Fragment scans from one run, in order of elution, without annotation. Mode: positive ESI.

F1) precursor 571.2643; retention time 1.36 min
| m/z | rel. int. |
|---|---|
| 116.0705 | 3 |
| 127.0845 | 6 |
| 155.0816 | 5 |
| 157.1043 | 3 |
| 167.0811 | 8 |
| 171.0731 | 4 |
| 175.1193 | 3 |
| 187.1055 | 16 |
| 195.0734 | 3 |
| 255.1432 | 6 |
| 272.1731 | 2 |
| 312.1608 | 7 |
| 367.1640 | 3 |
| 373.2094 | 4 |
| 385.1676 | 3 |
| 419.1894 | 2 |
| 539.2871 | 3 |
| 571.2620 | 100 |

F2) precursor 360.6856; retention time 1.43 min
| m/z | rel. int. |
|---|---|
| 84.0787 | 24 |
| 110.0692 | 48 |
| 116.0673 | 91 |
| 117.0686 | 12 |
| 129.0998 | 34 |
| 153.0632 | 8 |
| 153.1008 | 10 |
| 166.0615 | 11 |
| 176.1185 | 8 |
| 253.1240 | 12 |
| 289.1570 | 29 |
| 299.0414 | 7 |
| 303.1482 | 15 |
| 305.1793 | 7 |
| 339.1066 | 7 |
| 351.6789 | 7 |
| 355.1574 | 7 |
| 360.6851 | 100 |

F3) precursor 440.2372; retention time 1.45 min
| m/z | rel. int. |
|---|---|
| 86.0942 | 44 |
| 116.0658 | 16 |
| 127.0841 | 75 |
| 143.0785 | 18 |
| 155.0797 | 100 |
| 171.0760 | 18 |
| 171.1101 | 16 |
| 183.1488 | 17 |
| 240.1669 | 17 |
| 249.1161 | 14 |
| 267.1454 | 23 |
| 268.1760 | 17 |
| 276.1346 | 16 |
| 278.1450 | 14 |
| 361.0429 | 17 |
| 411.7219 | 25 |
| 431.2317 | 17 |
| 440.2337 | 21 |

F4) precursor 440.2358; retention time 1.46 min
| m/z | rel. int. |
|---|---|
| 84.0463 | 10 |
| 86.0584 | 24 |
| 120.0835 | 11 |
| 127.0836 | 73 |
| 143.0809 | 27 |
| 155.0795 | 100 |
| 156.0832 | 13 |
| 171.0766 | 14 |
| 171.1168 | 10 |
| 240.1663 | 25 |
| 267.1292 | 10 |
| 268.1623 | 18 |
| 278.1445 | 10 |
| 350.1887 | 13 |
| 361.0565 | 11 |
| 411.7209 | 15 |
| 412.2320 | 17 |
| 440.2400 | 11 |

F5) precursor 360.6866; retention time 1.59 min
| m/z | rel. int. |
|---|---|
| 84.0431 | 8 |
| 84.0792 | 24 |
| 86.0942 | 21 |
| 110.0694 | 72 |
| 116.0689 | 100 |
| 117.0730 | 7 |
| 129.0993 | 63 |
| 156.0756 | 9 |
| 166.0565 | 12 |
| 176.1191 | 9 |
| 199.1772 | 8 |
| 226.1152 | 7 |
| 235.1158 | 7 |
| 239.1445 | 13 |
| 289.1570 | 38 |
| 303.1544 | 13 |
| 333.0517 | 20 |
| 360.6855 | 98 |

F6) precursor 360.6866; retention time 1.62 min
| m/z | rel. int. |
|---|---|
| 84.0421 | 11 |
| 84.0789 | 41 |
| 85.0813 | 7 |
| 86.0954 | 16 |
| 110.0693 | 87 |
| 116.0689 | 93 |
| 129.1004 | 47 |
| 156.0758 | 10 |
| 166.0592 | 10 |
| 176.1146 | 12 |
| 226.1183 | 17 |
| 234.1202 | 9 |
| 251.1480 | 10 |
| 253.1255 | 8 |
| 289.1559 | 48 |
| 303.1512 | 16 |
| 312.1591 | 8 |
| 360.6857 | 100 |

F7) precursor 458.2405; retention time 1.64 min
| m/z | rel. int. |
|---|---|
| 84.0790 | 8 |
| 86.0956 | 20 |
| 110.0694 | 11 |
| 116.0688 | 10 |
| 129.1023 | 13 |
| 136.0742 | 12 |
| 153.0656 | 7 |
| 155.0781 | 10 |
| 197.1293 | 22 |
| 203.1006 | 31 |
| 261.1190 | 54 |
| 262.1245 | 11 |
| 341.2574 | 10 |
| 360.6865 | 100 |
| 361.1854 | 30 |
| 372.1747 | 7 |
| 456.2568 | 6 |
| 456.3102 | 15 |

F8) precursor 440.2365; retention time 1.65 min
| m/z | rel. int. |
|---|---|
| 84.0787 | 8 |
| 86.0592 | 13 |
| 86.0947 | 11 |
| 127.0862 | 41 |
| 143.0787 | 21 |
| 155.0807 | 100 |
| 156.0859 | 7 |
| 171.0741 | 24 |
| 199.1090 | 7 |
| 240.1658 | 23 |
| 255.1410 | 9 |
| 268.1647 | 16 |
| 278.1433 | 8 |
| 329.1870 | 8 |
| 405.6916 | 7 |
| 411.7357 | 14 |
| 425.2027 | 9 |
| 440.2340 | 9 |

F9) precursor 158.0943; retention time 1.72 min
| m/z | rel. int. |
|---|---|
| 86.0927 | 5 |
| 106.9863 | 3 |
| 112.9627 | 5 |
| 116.9743 | 7 |
| 117.0538 | 9 |
| 118.0618 | 9 |
| 128.0427 | 6 |
| 130.0636 | 4 |
| 131.0707 | 10 |
| 134.9837 | 6 |
| 142.0608 | 6 |
| 143.0382 | 3 |
| 143.0703 | 41 |
| 156.0767 | 5 |
| 158.0932 | 100 |

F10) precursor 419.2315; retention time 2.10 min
| m/z | rel. int. |
|---|---|
| 86.0924 | 25 |
| 120.0779 | 15 |
| 127.0864 | 40 |
| 129.1011 | 18 |
| 155.0790 | 71 |
| 159.0922 | 14 |
| 187.1080 | 100 |
| 197.1026 | 56 |
| 214.1281 | 26 |
| 241.1260 | 17 |
| 244.1293 | 54 |
| 275.1084 | 17 |
| 326.1811 | 26 |
| 353.2129 | 12 |
| 374.7066 | 18 |
| 384.1976 | 14 |
| 416.2209 | 16 |
| 419.2304 | 12 |

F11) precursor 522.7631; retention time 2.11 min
| m/z | rel. int. |
|---|---|
| 84.0795 | 34 |
| 86.0949 | 89 |
| 129.1002 | 36 |
| 131.1156 | 18 |
| 148.0583 | 34 |
| 185.0909 | 20 |
| 225.1208 | 11 |
| 235.0906 | 22 |
| 239.1471 | 12 |
| 240.1343 | 22 |
| 242.1496 | 29 |
| 332.1433 | 100 |
| 333.1482 | 17 |
| 356.1831 | 21 |
| 391.7264 | 14 |
| 405.7245 | 12 |
| 472.2381 | 24 |
| 522.7623 | 18 |

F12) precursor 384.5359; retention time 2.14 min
| m/z | rel. int. |
|---|---|
| 84.0428 | 18 |
| 86.0954 | 19 |
| 101.0686 | 35 |
| 110.0693 | 100 |
| 155.0908 | 34 |
| 183.1478 | 17 |
| 207.1196 | 19 |
| 217.1168 | 30 |
| 229.1516 | 17 |
| 259.1375 | 11 |
| 266.1237 | 35 |
| 270.8162 | 13 |
| 286.1746 | 25 |
| 296.1602 | 14 |
| 314.1680 | 15 |
| 315.1509 | 33 |
| 363.1761 | 86 |
| 363.6795 | 21 |

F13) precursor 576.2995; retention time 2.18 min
| m/z | rel. int. |
|---|---|
| 110.0694 | 23 |
| 120.0782 | 13 |
| 155.0906 | 22 |
| 217.1173 | 43 |
| 235.1188 | 17 |
| 245.1296 | 21 |
| 249.0963 | 10 |
| 266.1230 | 30 |
| 314.1689 | 100 |
| 315.1708 | 20 |
| 331.1611 | 18 |
| 363.1776 | 18 |
| 419.7188 | 29 |
| 420.2207 | 17 |
| 428.2118 | 25 |
| 468.2396 | 12 |
| 573.3172 | 11 |
| 576.2948 | 53 |

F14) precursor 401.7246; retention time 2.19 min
| m/z | rel. int. |
|---|---|
| 84.0426 | 8 |
| 84.0791 | 48 |
| 129.0999 | 26 |
| 130.0481 | 14 |
| 136.0737 | 25 |
| 147.0739 | 35 |
| 155.1151 | 11 |
| 181.1322 | 10 |
| 183.1455 | 6 |
| 200.1372 | 7 |
| 227.1002 | 17 |
| 233.1269 | 10 |
| 244.1271 | 100 |
| 245.1304 | 11 |
| 261.1200 | 10 |
| 281.1958 | 8 |
| 299.2058 | 29 |
| 396.2581 | 15 |

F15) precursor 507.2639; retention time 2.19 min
| m/z | rel. int. |
|---|---|
| 84.0788 | 12 |
| 110.0693 | 50 |
| 111.0733 | 4 |
| 120.0773 | 5 |
| 129.0999 | 16 |
| 130.0844 | 3 |
| 147.1129 | 5 |
| 155.0901 | 4 |
| 182.1097 | 4 |
| 240.1326 | 4 |
| 244.1635 | 32 |
| 248.1488 | 5 |
| 266.1593 | 9 |
| 371.6876 | 4 |
| 377.1841 | 4 |
| 395.2026 | 5 |
| 420.2133 | 4 |
| 507.2628 | 100 |

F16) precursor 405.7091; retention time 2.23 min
| m/z | rel. int. |
|---|---|
| 84.0425 | 5 |
| 84.0791 | 9 |
| 86.0947 | 8 |
| 91.0528 | 14 |
| 119.0474 | 12 |
| 120.0778 | 9 |
| 129.0997 | 24 |
| 136.0737 | 100 |
| 147.0422 | 8 |
| 147.0753 | 12 |
| 155.0822 | 4 |
| 181.0955 | 15 |
| 227.1013 | 5 |
| 240.1317 | 5 |
| 244.1272 | 37 |
| 292.1274 | 7 |
| 391.1990 | 6 |
| 405.7081 | 6 |

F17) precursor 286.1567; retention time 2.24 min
| m/z | rel. int. |
|---|---|
| 84.0415 | 18 |
| 84.0790 | 40 |
| 86.0943 | 100 |
| 87.0520 | 20 |
| 102.0528 | 17 |
| 110.0685 | 24 |
| 112.0860 | 18 |
| 120.0788 | 27 |
| 129.0995 | 54 |
| 132.1009 | 42 |
| 157.0948 | 54 |
| 189.1217 | 51 |
| 197.1257 | 33 |
| 213.0859 | 23 |
| 214.0924 | 16 |
| 215.1378 | 42 |
| 243.1326 | 48 |
| 245.1266 | 20 |

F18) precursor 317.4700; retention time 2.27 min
| m/z | rel. int. |
|---|---|
| 84.0791 | 78 |
| 86.0947 | 72 |
| 110.0670 | 6 |
| 129.1002 | 100 |
| 132.1010 | 15 |
| 136.0732 | 7 |
| 141.0990 | 6 |
| 156.1003 | 6 |
| 157.1052 | 7 |
| 183.1475 | 15 |
| 201.1204 | 34 |
| 202.1262 | 9 |
| 205.1165 | 8 |
| 211.1398 | 6 |
| 219.1343 | 16 |
| 228.1713 | 10 |
| 288.2000 | 18 |
| 309.2141 | 6 |

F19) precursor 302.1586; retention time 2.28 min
| m/z | rel. int. |
|---|---|
| 84.0429 | 42 |
| 84.0781 | 55 |
| 85.0785 | 22 |
| 86.0948 | 92 |
| 116.0650 | 29 |
| 120.0780 | 45 |
| 129.0991 | 47 |
| 130.0485 | 72 |
| 136.0741 | 100 |
| 143.1135 | 40 |
| 169.1312 | 34 |
| 197.1270 | 59 |
| 198.1273 | 29 |
| 203.1393 | 57 |
| 227.1009 | 55 |
| 233.1226 | 32 |
| 244.1277 | 68 |
| 261.1201 | 43 |

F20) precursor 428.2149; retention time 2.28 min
| m/z | rel. int. |
|---|---|
| 84.0421 | 19 |
| 86.0941 | 46 |
| 101.0679 | 29 |
| 110.0691 | 59 |
| 120.0788 | 15 |
| 129.1020 | 18 |
| 155.0910 | 15 |
| 166.0569 | 15 |
| 183.1467 | 16 |
| 217.1159 | 64 |
| 269.1047 | 35 |
| 296.1597 | 28 |
| 314.1684 | 21 |
| 363.1762 | 14 |
| 366.1736 | 15 |
| 380.1704 | 100 |
| 380.6699 | 47 |
| 397.1585 | 20 |

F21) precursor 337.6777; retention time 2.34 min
| m/z | rel. int. |
|---|---|
| 84.0430 | 10 |
| 84.0788 | 6 |
| 86.0948 | 6 |
| 110.0695 | 8 |
| 120.0785 | 7 |
| 129.0994 | 11 |
| 130.0476 | 13 |
| 136.0742 | 17 |
| 143.1163 | 66 |
| 144.1197 | 7 |
| 147.0742 | 27 |
| 171.1095 | 16 |
| 227.1017 | 9 |
| 233.1263 | 19 |
| 234.1308 | 4 |
| 244.1281 | 100 |
| 245.1309 | 10 |
| 261.1212 | 14 |

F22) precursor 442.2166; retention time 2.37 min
| m/z | rel. int. |
|---|---|
| 84.0426 | 27 |
| 84.0794 | 18 |
| 86.0944 | 33 |
| 102.0529 | 19 |
| 110.0692 | 100 |
| 116.0686 | 92 |
| 120.0787 | 17 |
| 127.0855 | 19 |
| 129.1005 | 30 |
| 155.0799 | 17 |
| 183.1464 | 19 |
| 187.1063 | 34 |
| 203.1014 | 32 |
| 245.0739 | 18 |
| 312.1512 | 16 |
| 341.2152 | 15 |
| 371.6871 | 42 |
| 372.1854 | 15 |

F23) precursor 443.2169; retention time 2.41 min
| m/z | rel. int. |
|---|---|
| 84.0792 | 13 |
| 86.0942 | 20 |
| 110.0693 | 57 |
| 115.0844 | 11 |
| 116.0683 | 100 |
| 120.0791 | 18 |
| 129.0999 | 26 |
| 173.0905 | 21 |
| 266.1580 | 10 |
| 274.1517 | 10 |
| 298.1539 | 15 |
| 312.1523 | 15 |
| 320.1635 | 18 |
| 371.6870 | 50 |
| 372.1890 | 26 |
| 377.1910 | 9 |
| 385.6835 | 26 |
| 443.2190 | 11 |

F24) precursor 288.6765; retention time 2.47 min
| m/z | rel. int. |
|---|---|
| 83.0585 | 4 |
| 86.0945 | 24 |
| 95.0578 | 3 |
| 110.0690 | 100 |
| 111.0716 | 4 |
| 116.0684 | 69 |
| 117.0714 | 5 |
| 138.0637 | 3 |
| 161.1066 | 4 |
| 178.1316 | 22 |
| 183.1467 | 3 |
| 206.1272 | 3 |
| 223.1527 | 40 |
| 224.1550 | 5 |
| 251.1479 | 44 |
| 252.1507 | 7 |

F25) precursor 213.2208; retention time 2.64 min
| m/z | rel. int. |
|---|---|
| 84.1030 | 2 |
| 86.1204 | 15 |
| 87.1242 | 1 |
| 98.1222 | 1 |
| 100.1036 | 4 |
| 102.1185 | 1 |
| 112.1078 | 1 |
| 113.0662 | 1 |
| 114.0673 | 1 |
| 114.1231 | 5 |
| 115.1296 | 1 |
| 140.1828 | 18 |
| 141.1851 | 3 |
| 168.1862 | 11 |
| 169.1893 | 2 |
| 185.2170 | 17 |
| 186.2195 | 2 |
| 213.2210 | 100 |

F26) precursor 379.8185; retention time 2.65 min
| m/z | rel. int. |
|---|---|
| 84.0673 | 28 |
| 102.0828 | 50 |
| 118.1191 | 100 |
| 120.1145 | 45 |
| 141.1416 | 12 |
| 143.1584 | 62 |
| 171.1613 | 48 |
| 183.1650 | 16 |
| 194.1779 | 12 |
| 199.1649 | 27 |
| 217.1962 | 100 |
| 218.1994 | 14 |
| 227.1681 | 65 |
| 229.1847 | 30 |
| 245.1984 | 89 |
| 268.2434 | 37 |
| 326.2647 | 24 |
| 344.2810 | 74 |

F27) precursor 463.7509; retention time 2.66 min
| m/z | rel. int. |
|---|---|
| 84.0427 | 12 |
| 86.0952 | 9 |
| 98.0578 | 5 |
| 101.0689 | 6 |
| 120.0782 | 22 |
| 126.0523 | 8 |
| 169.1313 | 13 |
| 195.1108 | 7 |
| 197.1260 | 19 |
| 209.0883 | 4 |
| 217.1319 | 19 |
| 227.1004 | 9 |
| 245.1123 | 100 |
| 246.1163 | 12 |
| 342.1787 | 11 |
| 427.2679 | 5 |
| 441.2468 | 7 |
| 455.2625 | 9 |

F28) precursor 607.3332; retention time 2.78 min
| m/z | rel. int. |
|---|---|
| 86.0947 | 6 |
| 120.0787 | 4 |
| 133.0582 | 4 |
| 136.0738 | 15 |
| 155.0798 | 10 |
| 183.1482 | 10 |
| 185.1632 | 9 |
| 213.0860 | 8 |
| 213.1587 | 9 |
| 217.1320 | 16 |
| 230.1115 | 100 |
| 231.1139 | 11 |
| 245.1274 | 7 |
| 337.2251 | 6 |
| 365.2185 | 9 |
| 376.2209 | 4 |
| 594.3240 | 6 |

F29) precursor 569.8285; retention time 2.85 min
| m/z | rel. int. |
|---|---|
| 86.0945 | 61 |
| 118.0847 | 28 |
| 120.0780 | 82 |
| 132.0998 | 24 |
| 169.1318 | 27 |
| 171.1476 | 64 |
| 185.1654 | 39 |
| 195.1118 | 26 |
| 199.1039 | 25 |
| 199.1397 | 22 |
| 217.1299 | 46 |
| 227.1037 | 59 |
| 229.1547 | 92 |
| 230.1104 | 36 |
| 245.1138 | 100 |
| 342.1789 | 25 |
| 358.1947 | 63 |
| 455.2623 | 28 |

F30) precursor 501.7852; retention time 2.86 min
| m/z | rel. int. |
|---|---|
| 86.0947 | 43 |
| 119.0475 | 8 |
| 120.0788 | 16 |
| 127.0846 | 15 |
| 136.0735 | 43 |
| 155.0809 | 17 |
| 185.1628 | 54 |
| 213.1575 | 43 |
| 217.1317 | 20 |
| 229.1530 | 100 |
| 230.1555 | 8 |
| 245.1274 | 24 |
| 261.1179 | 8 |
| 286.1752 | 13 |
| 383.2265 | 59 |
| 384.2294 | 10 |
| 399.2017 | 25 |
| 408.1895 | 9 |

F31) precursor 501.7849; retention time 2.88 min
| m/z | rel. int. |
|---|---|
| 86.0944 | 55 |
| 116.0704 | 12 |
| 120.0790 | 18 |
| 127.0828 | 15 |
| 136.0732 | 52 |
| 155.0800 | 19 |
| 183.1495 | 11 |
| 185.1617 | 71 |
| 213.1571 | 67 |
| 217.1323 | 28 |
| 229.1535 | 100 |
| 230.1115 | 16 |
| 230.1530 | 11 |
| 245.1267 | 19 |
| 286.1747 | 16 |
| 383.2259 | 54 |
| 384.2305 | 16 |
| 399.2013 | 20 |

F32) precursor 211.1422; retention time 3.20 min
| m/z | rel. int. |
|---|---|
| 84.9613 | 6 |
| 86.0897 | 5 |
| 98.0594 | 4 |
| 137.0702 | 5 |
| 138.1204 | 3 |
| 154.0711 | 21 |
| 155.1526 | 6 |
| 161.9994 | 4 |
| 165.1434 | 4 |
| 166.0789 | 5 |
| 182.0911 | 3 |
| 183.1491 | 13 |
| 188.0810 | 7 |
| 193.1237 | 4 |
| 198.0152 | 6 |
| 209.1189 | 4 |
| 209.1550 | 4 |
| 211.1412 | 100 |

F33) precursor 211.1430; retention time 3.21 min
| m/z | rel. int. |
|---|---|
| 83.9731 | 8 |
| 85.0140 | 5 |
| 86.0959 | 17 |
| 98.0383 | 7 |
| 98.0598 | 7 |
| 110.0151 | 11 |
| 114.0883 | 6 |
| 134.9814 | 9 |
| 136.1002 | 7 |
| 138.1251 | 21 |
| 154.0688 | 14 |
| 155.9795 | 7 |
| 176.9795 | 6 |
| 183.1503 | 7 |
| 186.9835 | 11 |
| 193.1282 | 7 |
| 211.1416 | 100 |

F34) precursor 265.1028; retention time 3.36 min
| m/z | rel. int. |
|---|---|
| 84.0774 | 13 |
| 113.0665 | 11 |
| 120.0811 | 6 |
| 137.0357 | 8 |
| 137.0533 | 7 |
| 145.0487 | 9 |
| 178.0820 | 18 |
| 202.0235 | 7 |
| 219.0817 | 11 |
| 219.1703 | 6 |
| 223.0625 | 10 |
| 227.9459 | 8 |
| 240.8592 | 7 |
| 241.8189 | 6 |
| 242.9627 | 6 |
| 243.0260 | 7 |
| 247.1557 | 8 |
| 265.1035 | 100 |

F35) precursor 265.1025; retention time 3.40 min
| m/z | rel. int. |
|---|---|
| 79.0483 | 13 |
| 120.0757 | 14 |
| 142.0722 | 10 |
| 177.0750 | 11 |
| 184.1353 | 10 |
| 196.0002 | 10 |
| 197.1155 | 12 |
| 206.1115 | 38 |
| 215.1205 | 35 |
| 224.1198 | 45 |
| 231.8075 | 11 |
| 233.1295 | 100 |
| 235.1076 | 12 |
| 236.1311 | 10 |
| 242.1332 | 43 |
| 251.1392 | 19 |
| 254.1428 | 19 |
| 265.1034 | 50 |

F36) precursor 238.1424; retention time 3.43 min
| m/z | rel. int. |
|---|---|
| 74.9272 | 6 |
| 81.0672 | 6 |
| 102.9463 | 8 |
| 108.0782 | 9 |
| 109.0639 | 6 |
| 136.0783 | 7 |
| 148.0698 | 16 |
| 178.1213 | 69 |
| 179.1164 | 7 |
| 180.9486 | 7 |
| 186.0173 | 10 |
| 193.1292 | 8 |
| 205.0731 | 7 |
| 216.1494 | 10 |
| 217.0997 | 7 |
| 226.9594 | 15 |
| 235.0872 | 7 |
| 238.1404 | 100 |

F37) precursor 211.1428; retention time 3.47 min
| m/z | rel. int. |
|---|---|
| 84.9563 | 5 |
| 86.0918 | 22 |
| 98.0550 | 16 |
| 108.0450 | 5 |
| 113.0365 | 6 |
| 114.0853 | 6 |
| 127.0705 | 5 |
| 138.1228 | 7 |
| 142.9831 | 4 |
| 152.9827 | 6 |
| 153.0180 | 4 |
| 154.0737 | 5 |
| 162.0060 | 5 |
| 162.0530 | 4 |
| 183.1459 | 5 |
| 188.0181 | 4 |
| 188.0531 | 5 |
| 211.1395 | 100 |

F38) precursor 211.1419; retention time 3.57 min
| m/z | rel. int. |
|---|---|
| 84.9595 | 7 |
| 86.0945 | 37 |
| 98.0565 | 8 |
| 102.9688 | 10 |
| 113.9601 | 6 |
| 114.0883 | 8 |
| 121.0932 | 6 |
| 131.9937 | 7 |
| 140.1388 | 8 |
| 142.0165 | 13 |
| 143.9977 | 6 |
| 154.0738 | 17 |
| 166.1238 | 7 |
| 167.1654 | 7 |
| 173.0095 | 7 |
| 175.9775 | 7 |
| 183.1356 | 11 |
| 211.1407 | 100 |

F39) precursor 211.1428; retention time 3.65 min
| m/z | rel. int. |
|---|---|
| 86.0929 | 15 |
| 98.0573 | 4 |
| 113.1017 | 16 |
| 125.9874 | 13 |
| 135.0883 | 11 |
| 138.1249 | 5 |
| 149.0623 | 10 |
| 152.9542 | 13 |
| 157.0189 | 8 |
| 168.0349 | 12 |
| 168.1382 | 8 |
| 183.1453 | 36 |
| 192.0974 | 6 |
| 194.0432 | 12 |
| 211.1401 | 100 |

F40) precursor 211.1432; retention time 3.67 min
| m/z | rel. int. |
|---|---|
| 90.9022 | 8 |
| 93.0684 | 8 |
| 109.0980 | 32 |
| 114.0870 | 9 |
| 115.0882 | 8 |
| 137.0991 | 12 |
| 138.1247 | 11 |
| 139.0728 | 11 |
| 149.1296 | 10 |
| 151.1455 | 10 |
| 170.0203 | 7 |
| 188.0880 | 12 |
| 195.1367 | 39 |
| 201.0044 | 9 |
| 211.1411 | 100 |

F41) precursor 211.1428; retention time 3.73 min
| m/z | rel. int. |
|---|---|
| 84.9590 | 7 |
| 86.0252 | 6 |
| 86.0961 | 12 |
| 91.0537 | 5 |
| 113.9608 | 7 |
| 127.0798 | 5 |
| 127.1103 | 5 |
| 138.1186 | 9 |
| 139.1094 | 5 |
| 154.0745 | 14 |
| 169.0772 | 6 |
| 187.9649 | 6 |
| 206.0698 | 6 |
| 211.1412 | 100 |

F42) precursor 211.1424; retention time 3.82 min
| m/z | rel. int. |
|---|---|
| 84.9530 | 7 |
| 86.0948 | 17 |
| 95.0827 | 5 |
| 98.0569 | 9 |
| 115.0949 | 5 |
| 125.9880 | 5 |
| 128.0899 | 6 |
| 137.0682 | 6 |
| 138.9943 | 6 |
| 153.8897 | 6 |
| 154.0715 | 5 |
| 157.1332 | 5 |
| 160.9865 | 9 |
| 164.0932 | 6 |
| 168.9243 | 5 |
| 170.0128 | 5 |
| 183.1526 | 19 |
| 211.1414 | 100 |

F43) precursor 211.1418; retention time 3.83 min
| m/z | rel. int. |
|---|---|
| 86.0936 | 15 |
| 98.0565 | 15 |
| 101.0385 | 6 |
| 124.9939 | 7 |
| 125.0686 | 8 |
| 138.1280 | 6 |
| 141.0343 | 7 |
| 143.9955 | 5 |
| 152.9398 | 5 |
| 154.0670 | 7 |
| 167.0698 | 5 |
| 168.1372 | 8 |
| 183.1505 | 7 |
| 196.1273 | 5 |
| 205.9363 | 5 |
| 209.1247 | 5 |
| 211.1413 | 100 |

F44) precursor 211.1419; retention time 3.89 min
| m/z | rel. int. |
|---|---|
| 80.9480 | 6 |
| 84.9567 | 5 |
| 86.0962 | 14 |
| 98.0652 | 5 |
| 99.0158 | 6 |
| 114.0883 | 6 |
| 125.9856 | 4 |
| 131.0731 | 6 |
| 140.1535 | 5 |
| 143.0006 | 5 |
| 154.0783 | 14 |
| 156.0874 | 10 |
| 165.1290 | 6 |
| 168.9633 | 5 |
| 180.9592 | 8 |
| 183.1541 | 5 |
| 206.0370 | 6 |
| 211.1436 | 100 |

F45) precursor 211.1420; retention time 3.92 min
| m/z | rel. int. |
|---|---|
| 90.9465 | 3 |
| 98.0616 | 13 |
| 114.0892 | 9 |
| 124.9985 | 7 |
| 128.9835 | 5 |
| 154.0716 | 13 |
| 155.0928 | 3 |
| 167.0242 | 5 |
| 167.1462 | 8 |
| 178.0314 | 8 |
| 178.9106 | 4 |
| 183.1415 | 4 |
| 190.9909 | 7 |
| 197.0229 | 5 |
| 211.1416 | 100 |

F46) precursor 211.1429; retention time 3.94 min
| m/z | rel. int. |
|---|---|
| 86.0959 | 11 |
| 98.0603 | 9 |
| 114.0918 | 15 |
| 152.0730 | 12 |
| 153.0696 | 9 |
| 155.0824 | 12 |
| 166.1289 | 8 |
| 168.1348 | 11 |
| 182.9985 | 10 |
| 183.1475 | 14 |
| 185.1594 | 7 |
| 187.0116 | 5 |
| 211.1410 | 100 |

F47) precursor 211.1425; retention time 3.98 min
| m/z | rel. int. |
|---|---|
| 74.9301 | 7 |
| 86.0952 | 5 |
| 98.0579 | 14 |
| 114.0957 | 15 |
| 127.9870 | 9 |
| 138.1235 | 7 |
| 160.9177 | 6 |
| 169.0994 | 9 |
| 183.1453 | 10 |
| 194.0693 | 6 |
| 198.9603 | 6 |
| 201.0299 | 6 |
| 207.0129 | 8 |
| 211.1406 | 100 |

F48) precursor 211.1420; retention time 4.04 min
| m/z | rel. int. |
|---|---|
| 79.0543 | 7 |
| 86.0960 | 15 |
| 98.0630 | 14 |
| 100.0770 | 7 |
| 115.0804 | 5 |
| 123.0422 | 5 |
| 140.1400 | 8 |
| 145.0188 | 9 |
| 154.0163 | 4 |
| 154.0654 | 7 |
| 155.1501 | 6 |
| 175.9526 | 6 |
| 183.1552 | 6 |
| 194.1161 | 8 |
| 195.1377 | 6 |
| 211.1429 | 100 |

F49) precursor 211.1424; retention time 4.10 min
| m/z | rel. int. |
|---|---|
| 86.0925 | 10 |
| 98.0580 | 7 |
| 98.0962 | 5 |
| 105.0296 | 6 |
| 124.0920 | 5 |
| 128.0913 | 6 |
| 140.1472 | 7 |
| 141.0589 | 7 |
| 153.0628 | 5 |
| 154.0753 | 8 |
| 156.9983 | 6 |
| 164.9865 | 6 |
| 171.1135 | 7 |
| 183.1491 | 9 |
| 185.1674 | 14 |
| 189.0930 | 7 |
| 195.1334 | 6 |
| 211.1406 | 100 |

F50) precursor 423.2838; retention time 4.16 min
| m/z | rel. int. |
|---|---|
| 110.0703 | 4 |
| 136.9801 | 5 |
| 149.0326 | 4 |
| 162.0043 | 4 |
| 166.0838 | 3 |
| 169.0990 | 3 |
| 215.1510 | 6 |
| 226.2148 | 4 |
| 241.9755 | 3 |
| 246.9978 | 4 |
| 270.2404 | 100 |
| 271.2388 | 16 |
| 272.2577 | 4 |
| 283.0777 | 4 |
| 293.1514 | 4 |
| 295.1764 | 5 |
| 299.1368 | 4 |
| 321.1353 | 6 |

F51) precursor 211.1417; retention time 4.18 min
| m/z | rel. int. |
|---|---|
| 84.9610 | 23 |
| 86.0984 | 9 |
| 98.0570 | 9 |
| 114.0886 | 10 |
| 125.9842 | 10 |
| 138.1264 | 5 |
| 152.0748 | 9 |
| 155.0743 | 6 |
| 183.1524 | 18 |
| 183.7909 | 8 |
| 188.0188 | 7 |
| 211.1427 | 100 |

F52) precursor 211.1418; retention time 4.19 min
| m/z | rel. int. |
|---|---|
| 84.9551 | 8 |
| 86.0962 | 19 |
| 97.0623 | 8 |
| 98.0552 | 9 |
| 98.0686 | 8 |
| 111.0874 | 9 |
| 114.0905 | 5 |
| 131.9299 | 8 |
| 139.0567 | 8 |
| 140.9114 | 7 |
| 152.9437 | 9 |
| 154.0737 | 16 |
| 169.0968 | 7 |
| 172.0272 | 6 |
| 184.9059 | 7 |
| 187.0821 | 11 |
| 209.0165 | 6 |
| 211.1429 | 100 |

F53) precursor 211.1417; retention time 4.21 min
| m/z | rel. int. |
|---|---|
| 85.1005 | 11 |
| 98.0575 | 9 |
| 99.0417 | 12 |
| 118.9634 | 13 |
| 138.1282 | 11 |
| 139.1281 | 16 |
| 141.0202 | 10 |
| 141.1387 | 8 |
| 148.9438 | 7 |
| 155.0795 | 14 |
| 168.9144 | 13 |
| 169.0725 | 10 |
| 179.9920 | 16 |
| 183.1529 | 10 |
| 187.0025 | 9 |
| 189.0817 | 14 |
| 195.0730 | 14 |
| 211.1442 | 100 |

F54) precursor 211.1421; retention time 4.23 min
| m/z | rel. int. |
|---|---|
| 84.9579 | 10 |
| 86.0918 | 14 |
| 97.9898 | 8 |
| 138.1277 | 8 |
| 154.0614 | 8 |
| 155.1444 | 8 |
| 168.1348 | 11 |
| 180.0922 | 9 |
| 183.1378 | 6 |
| 200.0697 | 9 |
| 211.1404 | 100 |

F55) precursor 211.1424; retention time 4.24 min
| m/z | rel. int. |
|---|---|
| 86.0945 | 23 |
| 98.0557 | 35 |
| 133.9734 | 6 |
| 154.0758 | 8 |
| 156.1433 | 7 |
| 164.9697 | 6 |
| 183.1383 | 6 |
| 183.1579 | 6 |
| 191.2463 | 12 |
| 211.1409 | 100 |

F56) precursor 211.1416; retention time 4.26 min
| m/z | rel. int. |
|---|---|
| 86.0897 | 10 |
| 88.9512 | 8 |
| 98.0445 | 10 |
| 125.1041 | 9 |
| 126.0870 | 9 |
| 127.0863 | 6 |
| 138.1278 | 6 |
| 150.9544 | 6 |
| 168.1360 | 9 |
| 183.1506 | 11 |
| 185.1644 | 9 |
| 187.0671 | 8 |
| 197.1346 | 5 |
| 211.1413 | 100 |

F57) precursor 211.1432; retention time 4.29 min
| m/z | rel. int. |
|---|---|
| 83.0705 | 8 |
| 86.0965 | 21 |
| 97.0608 | 5 |
| 98.0576 | 9 |
| 114.0895 | 8 |
| 131.9275 | 5 |
| 147.9694 | 6 |
| 151.0686 | 6 |
| 168.0515 | 9 |
| 183.1362 | 8 |
| 185.0644 | 9 |
| 194.0854 | 8 |
| 209.1368 | 7 |
| 211.1414 | 100 |

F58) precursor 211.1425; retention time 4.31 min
| m/z | rel. int. |
|---|---|
| 86.0965 | 13 |
| 95.0842 | 13 |
| 121.0785 | 9 |
| 125.9861 | 16 |
| 129.9330 | 6 |
| 138.1314 | 9 |
| 183.1246 | 9 |
| 183.1571 | 6 |
| 184.9628 | 6 |
| 185.1599 | 7 |
| 201.1248 | 8 |
| 211.1406 | 100 |

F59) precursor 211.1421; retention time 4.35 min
| m/z | rel. int. |
|---|---|
| 84.9637 | 10 |
| 86.0948 | 13 |
| 113.9632 | 4 |
| 114.0846 | 7 |
| 125.9871 | 9 |
| 127.0866 | 7 |
| 128.9881 | 9 |
| 150.8200 | 7 |
| 154.0720 | 6 |
| 183.1475 | 8 |
| 186.9564 | 8 |
| 208.9487 | 8 |
| 211.1439 | 100 |

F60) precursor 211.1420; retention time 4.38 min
| m/z | rel. int. |
|---|---|
| 74.9299 | 6 |
| 84.9582 | 20 |
| 86.0925 | 21 |
| 98.0610 | 5 |
| 99.0572 | 7 |
| 138.1282 | 7 |
| 140.1413 | 8 |
| 140.9553 | 9 |
| 143.9941 | 10 |
| 165.9904 | 6 |
| 178.9114 | 7 |
| 183.1417 | 12 |
| 188.0498 | 10 |
| 194.1013 | 9 |
| 211.1431 | 100 |

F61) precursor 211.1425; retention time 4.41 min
| m/z | rel. int. |
|---|---|
| 83.0855 | 7 |
| 86.0929 | 14 |
| 98.0588 | 9 |
| 113.0774 | 10 |
| 114.0882 | 6 |
| 147.9899 | 6 |
| 153.0782 | 4 |
| 155.0602 | 5 |
| 168.1466 | 10 |
| 169.9427 | 7 |
| 170.1848 | 7 |
| 177.9402 | 8 |
| 194.9052 | 6 |
| 201.0051 | 7 |
| 211.1401 | 100 |

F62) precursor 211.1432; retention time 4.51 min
| m/z | rel. int. |
|---|---|
| 84.0790 | 10 |
| 84.9567 | 10 |
| 98.0615 | 6 |
| 129.0127 | 6 |
| 143.9967 | 9 |
| 154.0702 | 7 |
| 156.9425 | 8 |
| 159.1172 | 4 |
| 168.9213 | 10 |
| 211.1410 | 100 |

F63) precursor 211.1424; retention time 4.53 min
| m/z | rel. int. |
|---|---|
| 86.0957 | 32 |
| 98.0587 | 5 |
| 99.9846 | 7 |
| 129.9324 | 5 |
| 138.1241 | 6 |
| 140.1403 | 9 |
| 153.0660 | 5 |
| 154.0727 | 9 |
| 168.1410 | 7 |
| 171.0605 | 4 |
| 183.1531 | 17 |
| 185.0702 | 8 |
| 195.1118 | 7 |
| 211.1405 | 100 |

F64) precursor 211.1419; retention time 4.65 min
| m/z | rel. int. |
|---|---|
| 86.0960 | 11 |
| 98.0534 | 5 |
| 114.0963 | 4 |
| 116.9313 | 7 |
| 129.9263 | 4 |
| 136.9928 | 6 |
| 138.0792 | 6 |
| 145.0287 | 6 |
| 149.9363 | 4 |
| 155.0463 | 8 |
| 155.1543 | 5 |
| 166.1179 | 4 |
| 168.1531 | 5 |
| 183.1517 | 6 |
| 185.0504 | 4 |
| 186.9690 | 5 |
| 189.9998 | 6 |
| 211.1422 | 100 |

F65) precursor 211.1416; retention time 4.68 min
| m/z | rel. int. |
|---|---|
| 86.0966 | 11 |
| 98.0572 | 12 |
| 125.9835 | 12 |
| 138.1316 | 16 |
| 154.0721 | 35 |
| 157.0885 | 10 |
| 166.1272 | 9 |
| 169.1552 | 5 |
| 180.1333 | 16 |
| 195.1082 | 10 |
| 211.1420 | 100 |

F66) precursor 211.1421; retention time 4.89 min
| m/z | rel. int. |
|---|---|
| 86.9545 | 8 |
| 99.0604 | 6 |
| 113.9990 | 11 |
| 114.0497 | 6 |
| 125.0688 | 5 |
| 137.1335 | 8 |
| 139.1008 | 5 |
| 150.9897 | 6 |
| 154.0668 | 11 |
| 155.1519 | 7 |
| 169.0134 | 4 |
| 188.0126 | 5 |
| 211.1436 | 100 |

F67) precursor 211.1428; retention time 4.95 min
| m/z | rel. int. |
|---|---|
| 86.0964 | 10 |
| 87.0587 | 12 |
| 138.1255 | 12 |
| 148.9988 | 12 |
| 149.1035 | 10 |
| 155.1515 | 8 |
| 169.9457 | 11 |
| 170.9709 | 14 |
| 173.1531 | 14 |
| 197.0355 | 7 |
| 211.1410 | 100 |

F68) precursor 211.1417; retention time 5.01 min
| m/z | rel. int. |
|---|---|
| 86.0925 | 20 |
| 98.0592 | 15 |
| 126.0797 | 8 |
| 138.1396 | 11 |
| 151.0739 | 7 |
| 155.1298 | 7 |
| 186.0825 | 8 |
| 190.0156 | 5 |
| 194.1119 | 6 |
| 211.1441 | 100 |

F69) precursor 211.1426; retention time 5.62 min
| m/z | rel. int. |
|---|---|
| 85.1015 | 7 |
| 86.0967 | 11 |
| 114.0896 | 16 |
| 128.0685 | 7 |
| 128.1040 | 6 |
| 138.1183 | 5 |
| 164.0708 | 6 |
| 168.9819 | 6 |
| 183.1491 | 13 |
| 186.0961 | 9 |
| 193.1266 | 7 |
| 211.1409 | 100 |

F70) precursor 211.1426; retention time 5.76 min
| m/z | rel. int. |
|---|---|
| 84.0786 | 7 |
| 86.0952 | 18 |
| 97.0634 | 10 |
| 112.0725 | 11 |
| 135.0884 | 15 |
| 149.9363 | 14 |
| 154.0577 | 12 |
| 200.8367 | 12 |
| 211.1457 | 100 |

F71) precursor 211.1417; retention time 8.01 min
| m/z | rel. int. |
|---|---|
| 86.0681 | 12 |
| 120.0568 | 14 |
| 185.1607 | 10 |
| 211.1427 | 100 |

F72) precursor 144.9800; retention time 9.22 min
| m/z | rel. int. |
|---|---|
| 121.9641 | 100 |
| 122.9604 | 30 |
| 123.9622 | 18 |
| 130.9491 | 15 |
| 131.9570 | 33 |
| 144.9805 | 39 |

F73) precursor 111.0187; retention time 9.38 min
| m/z | rel. int. |
|---|---|
| 79.9939 | 11 |
| 83.9945 | 28 |
| 88.0039 | 100 |
| 89.0010 | 15 |
| 97.0077 | 63 |
| 97.9926 | 20 |
| 98.0056 | 19 |
| 98.9953 | 22 |

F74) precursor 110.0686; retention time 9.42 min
| m/z | rel. int. |
|---|---|
| 78.9949 | 12 |
| 91.0062 | 12 |
| 97.0076 | 16 |
| 103.9413 | 12 |
| 110.0687 | 100 |

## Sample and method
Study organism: Homo sapiens
MS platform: maXis
Study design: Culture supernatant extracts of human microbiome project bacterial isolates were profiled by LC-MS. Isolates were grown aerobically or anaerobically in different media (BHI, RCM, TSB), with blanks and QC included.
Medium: brain heart infusion broth
Setting: anaerobic
Method: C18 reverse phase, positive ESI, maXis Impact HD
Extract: SPE, 100% methanol elution
Strain: Bifidobacterium adolescentis L2-32
Material: culture supernatant
Dataset: HMP cultures full set
